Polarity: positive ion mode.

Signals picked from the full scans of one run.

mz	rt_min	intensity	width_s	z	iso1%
592.069	5.30	4.1e1	3	-	-
829.188	5.30	2.3e1	3	-	-
332.094	5.30	1.5e1	3	-	-
1531.331	5.30	1.3e1	3	-	-
1530.307	5.30	1.1e1	3	-	-
1039.192	5.31	5.0e1	4	-	-
469.041	5.31	1.4e1	3	-	-
114.976	5.33	1.1e1	3	-	-
464.133	5.34	2.6e1	4	-	-
416.272	5.34	1.7e1	3	-	-
509.138	5.34	1.3e1	5	-	-
130.011	5.35	1.3e1	7	-	-
149.137	5.35	1.2e1	3	-	-
195.144	5.36	3.1e1	4	-	-
145.927	5.36	1.2e1	4	-	-
117.940	5.37	9.3e0	3	-	-
100.509	5.38	1.2e1	4	-	-
128.957	5.39	5.1e1	4	1	10
835.272	5.40	2.6e1	3	-	-
114.972	5.40	9.8e0	4	-	-
141.964	5.40	3.9e1	13	-	-
115.969	5.41	1.6e1	5	-	-
112.021	5.43	2.0e1	5	-	-
110.022	5.43	1.4e1	4	-	-
130.015	5.44	1.2e1	7	-	-
117.961	5.44	1.0e1	4	-	-
102.012	5.45	1.1e1	6	-	-
171.998	5.45	1.2e1	10	-	-
158.008	5.46	2.9e1	21	-	-
112.018	5.46	2.2e1	25	-	-
660.209	5.49	9.1e0	4	-	-
145.935	5.51	1.6e1	12	-	-
331.088	5.52	2.8e1	6	-	-
691.233	5.52	2.6e1	4	-	-
514.159	5.53	1.4e1	4	-	-
517.164	5.53	1.1e1	3	-	-
754.257	5.54	4.2e1	4	-	-
130.008	5.54	1.6e1	4	-	-
114.974	5.54	1.3e1	5	-	-
491.136	5.54	1.3e1	3	-	-
177.057	5.55	1.3e1	6	-	-
169.980	5.55	1.2e1	8	-	-
111.990	5.56	1.8e1	9	-	-
112.020	5.56	2.0e1	5	-	-
317.256	5.56	1.0e1	3	-	-
117.941	5.57	9.1e0	4	-	-
186.964	5.59	4.1e1	7	-	-
595.307	5.59	2.7e1	4	-	-
271.197	5.59	1.5e1	5	-	-
100.511	5.60	1.4e1	11	-	-
115.966	5.61	1.5e1	12	-	-
186.961	5.62	4.1e1	17	-	-
139.992	5.63	1.2e1	5	-	-
563.300	5.64	9.3e0	5	-	-
659.206	5.65	5.3e1	5	-	-
145.932	5.66	1.2e1	5	-	-
114.971	5.66	1.1e1	9	-	-
600.315	5.66	1.0e1	4	-	-
599.319	5.67	2.5e1	3	-	-
154.990	5.67	1.4e1	7	-	-
169.981	5.67	1.2e1	9	-	-
112.966	5.67	2.0e1	3	-	-
111.987	5.67	1.9e1	11	-	-
115.970	5.68	1.4e1	7	-	-
112.018	5.69	3.0e1	14	-	-
102.017	5.70	1.2e1	3	-	-
567.183	5.72	3.7e1	4	-	-
143.961	5.72	1.0e1	4	-	-
154.995	5.73	1.6e1	9	-	-
413.058	5.75	1.0e1	5	-	-
771.222	5.76	3.9e1	5	1	47
158.005	5.78	2.8e1	5	-	-
171.999	5.78	1.4e1	5	-	-
213.156	5.78	3.8e1	4	-	-
331.089	5.79	3.3e1	6	-	-
430.013	5.79	1.0e1	5	-	-
110.021	5.80	2.1e1	29	-	-
579.138	5.82	5.0e1	6	-	-
115.970	5.82	1.7e1	6	-	-
102.016	5.83	1.4e1	4	-	-
177.055	5.83	9.5e0	3	-	-
169.980	5.83	1.5e1	4	-	-
227.032	5.86	2.2e1	4	-	-
149.956	5.86	1.1e1	10	-	-
130.012	5.87	1.4e1	17	-	-
139.040	5.89	2.6e1	4	-	-
159.968	5.89	1.0e1	4	-	-
112.961	5.90	1.3e1	8	-	-
115.969	5.91	1.6e1	12	-	-
121.031	5.91	1.5e1	5	-	-
145.937	5.94	1.2e1	5	-	-
143.966	5.94	1.0e1	4	-	-
158.007	5.94	2.6e1	6	-	-
1466.417	5.94	1.2e1	5	-	-
111.987	5.95	2.2e1	3	-	-
169.980	5.96	1.7e1	5	-	-
158.004	5.97	2.7e1	4	-	-
117.946	5.98	1.1e1	4	-	-
241.895	6.00	1.2e1	4	-	-
687.204	6.00	1.0e1	4	-	-
